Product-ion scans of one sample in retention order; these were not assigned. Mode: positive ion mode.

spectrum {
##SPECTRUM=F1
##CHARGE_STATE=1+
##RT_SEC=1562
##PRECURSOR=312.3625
idx|MZ|Intensity
1|311.2935|14
2|312.2029|1
3|312.2342|1
4|312.2970|23
5|312.3618|100
}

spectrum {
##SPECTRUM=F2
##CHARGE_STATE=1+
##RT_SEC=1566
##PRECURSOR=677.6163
idx|MZ|Intensity
1|92.8900|6
2|148.0874|7
3|181.9815|5
4|184.0730|100
5|185.0767|6
6|269.2294|5
7|305.8264|5
8|310.9243|5
9|315.2303|6
10|360.2353|5
11|408.1414|9
12|409.1396|11
13|480.2975|5
14|551.0579|7
15|562.5972|6
16|588.9747|5
17|643.4946|5
}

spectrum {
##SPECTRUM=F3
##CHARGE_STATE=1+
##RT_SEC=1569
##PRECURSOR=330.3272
idx|MZ|Intensity
1|253.0959|5
2|254.0902|2
3|255.0993|3
4|270.3205|8
5|272.1278|2
6|312.3188|37
7|313.2736|100
}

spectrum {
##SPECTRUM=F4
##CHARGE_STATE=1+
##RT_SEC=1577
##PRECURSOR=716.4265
idx|MZ|Intensity
1|151.1638|5
2|165.0204|5
3|183.9943|6
4|191.0769|8
5|207.0756|53
6|285.1770|9
7|383.2120|3
8|385.2271|3
9|396.1753|3
10|410.1151|100
11|417.2444|4
12|466.2079|5
13|503.3041|9
14|508.2900|17
15|509.3385|9
16|510.0923|14
17|511.1208|10
18|546.4055|4
19|548.0611|71
20|575.5416|3
21|604.2235|14
22|628.6090|3
23|631.0200|4
24|642.3097|3
25|655.4642|3
26|656.5365|8
27|657.4373|17
28|658.1476|4
29|659.3459|3
30|660.4028|61
31|672.1244|4
32|673.0819|4
33|680.3879|3
34|681.5903|3
35|698.3018|17
36|699.4684|20
}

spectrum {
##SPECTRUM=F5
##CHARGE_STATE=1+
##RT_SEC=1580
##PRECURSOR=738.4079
idx|MZ|Intensity
1|184.0729|1
2|191.1424|3
3|213.1244|17
4|340.1256|1
5|530.2618|2
6|532.2781|1
7|547.2671|1
8|548.2714|28
9|549.2750|2
10|738.4072|100
}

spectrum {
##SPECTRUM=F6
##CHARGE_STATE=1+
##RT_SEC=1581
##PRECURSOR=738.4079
idx|MZ|Intensity
1|213.0261|4
2|530.2651|7
3|532.3628|5
4|547.3798|3
5|548.2584|100
6|549.1975|9
7|679.6100|2
8|680.5570|6
9|681.4089|4
10|682.4237|3
11|694.4192|4
12|695.4574|6
13|719.5706|2
14|720.4739|4
15|723.4226|4
}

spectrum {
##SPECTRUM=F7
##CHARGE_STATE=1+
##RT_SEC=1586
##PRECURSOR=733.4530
idx|MZ|Intensity
1|184.0588|78
2|185.0397|6
3|268.0771|3
4|384.2388|4
5|386.1172|3
6|400.2621|3
7|418.4607|3
8|463.2729|3
9|496.3070|3
10|518.4385|3
11|545.5938|5
12|547.3902|9
13|548.3966|6
14|566.2241|4
15|574.7713|5
16|599.8322|5
17|604.4171|9
18|621.4493|4
19|628.5209|4
20|629.8127|5
21|635.5456|8
22|645.4554|6
23|648.2277|7
24|659.7908|3
25|660.5422|5
26|673.4196|17
27|675.4512|3
28|689.5485|10
29|690.5244|4
30|694.7172|5
31|698.4784|22
32|699.5842|3
33|701.3334|6
34|715.1305|26
35|716.4346|100
36|725.1531|5
}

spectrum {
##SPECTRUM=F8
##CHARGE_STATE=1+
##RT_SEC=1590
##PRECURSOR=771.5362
idx|MZ|Intensity
1|184.0910|25
2|247.0493|4
3|341.1878|7
4|363.2077|6
5|408.4949|4
6|420.1111|4
7|421.4040|5
8|433.3345|5
9|435.2288|8
10|455.2244|4
11|477.3994|11
12|479.1306|4
13|505.2822|6
14|521.3093|5
15|523.7676|5
16|553.2642|4
17|564.6564|8
18|566.9769|4
19|584.6075|6
20|628.4119|8
21|672.4691|6
22|673.7709|5
23|685.9614|13
24|686.6113|13
25|704.1804|6
26|709.5314|9
27|712.4619|100
28|713.2982|6
29|714.0499|13
30|728.1113|10
31|729.7037|7
32|738.3810|6
33|743.7024|9
34|753.5293|41
35|754.5846|17
36|762.4501|10
}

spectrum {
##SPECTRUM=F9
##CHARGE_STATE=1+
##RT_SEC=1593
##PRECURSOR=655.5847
idx|MZ|Intensity
1|337.1647|2
2|338.1860|3
3|339.1209|8
4|351.1778|4
5|363.3278|5
6|370.2422|16
7|371.2868|5
8|421.1884|3
9|438.4225|2
10|449.3841|4
11|469.5706|2
12|473.8525|2
13|509.4575|3
14|511.7314|4
15|535.4957|5
16|543.3307|10
17|557.3461|4
18|558.0930|4
19|567.2875|5
20|570.7132|13
21|573.5600|4
22|579.6773|3
23|583.2878|4
24|595.3405|15
25|596.2955|2
26|597.6783|8
27|599.2361|100
28|600.3677|8
29|609.5077|9
30|611.3470|5
31|617.0381|5
32|619.2399|3
33|620.0740|2
34|623.5546|3
35|637.4130|21
36|638.3879|29
}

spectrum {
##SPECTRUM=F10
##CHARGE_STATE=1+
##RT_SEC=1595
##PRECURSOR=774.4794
idx|MZ|Intensity
1|182.1066|3
2|184.0545|100
3|283.1613|3
4|355.3517|2
5|357.2506|3
6|379.9912|3
7|425.3402|3
8|448.1957|4
9|482.5091|4
10|492.4850|6
11|505.2777|2
12|510.5371|4
13|533.1155|3
14|547.2355|2
15|616.2205|3
16|620.2627|3
17|642.6835|5
18|653.5188|4
19|668.6599|4
20|673.3080|3
21|677.4261|3
22|692.2739|2
23|702.4285|5
24|709.6296|8
25|711.6458|3
26|716.5720|5
27|718.3010|2
28|738.5490|6
29|739.2649|2
30|744.3361|5
31|746.5032|2
32|756.5780|31
33|757.5092|12
34|774.4896|60
}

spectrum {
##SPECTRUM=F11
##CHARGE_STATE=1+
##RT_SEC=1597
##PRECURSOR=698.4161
idx|MZ|Intensity
1|221.0018|3
2|311.2669|44
3|369.1219|5
4|381.3008|3
5|382.2344|2
6|443.4116|2
7|452.2455|8
8|467.4545|2
9|508.3232|26
10|526.6146|3
11|578.6867|3
12|586.3668|3
13|593.5045|2
14|600.5959|11
15|613.2454|5
16|619.9372|3
17|635.7426|4
18|638.3453|5
19|639.6240|6
20|640.6708|3
21|642.4460|78
22|653.3446|3
23|654.5104|3
24|655.5401|2
25|656.4006|3
26|671.1625|2
27|680.3165|19
28|681.5345|100
}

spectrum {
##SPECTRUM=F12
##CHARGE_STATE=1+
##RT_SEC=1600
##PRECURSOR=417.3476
idx|MZ|Intensity
1|138.0613|20
2|140.1342|5
3|152.0896|4
4|159.1220|7
5|166.1940|5
6|173.1107|4
7|190.1671|15
8|196.2187|11
9|201.1510|5
10|208.0747|6
11|218.0971|30
12|236.1571|10
13|250.2652|6
14|252.1024|15
15|262.2672|9
16|266.2534|33
17|272.2431|4
18|274.1793|5
19|280.2328|8
20|289.2591|6
21|290.1623|6
22|292.2069|13
23|297.2270|6
24|299.3268|4
25|300.1831|13
26|302.2102|5
27|307.3122|10
28|317.2191|65
29|318.1964|36
30|320.2528|52
31|335.3315|46
32|355.2307|7
33|357.2067|6
34|361.2226|4
35|399.3095|100
36|400.2062|5
}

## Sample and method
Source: Homo sapiens
Instrument: LTQ Orbitrap Velos
Treatment: pandemic H1N1 influenza virus (Cal04)
Material: cultured lung cells, lipid extract
Time: 36 h
Extract: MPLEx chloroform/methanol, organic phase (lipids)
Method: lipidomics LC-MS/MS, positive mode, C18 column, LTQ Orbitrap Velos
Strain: Calu-3
Data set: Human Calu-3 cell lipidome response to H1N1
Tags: omics, lipidomics, H7N9
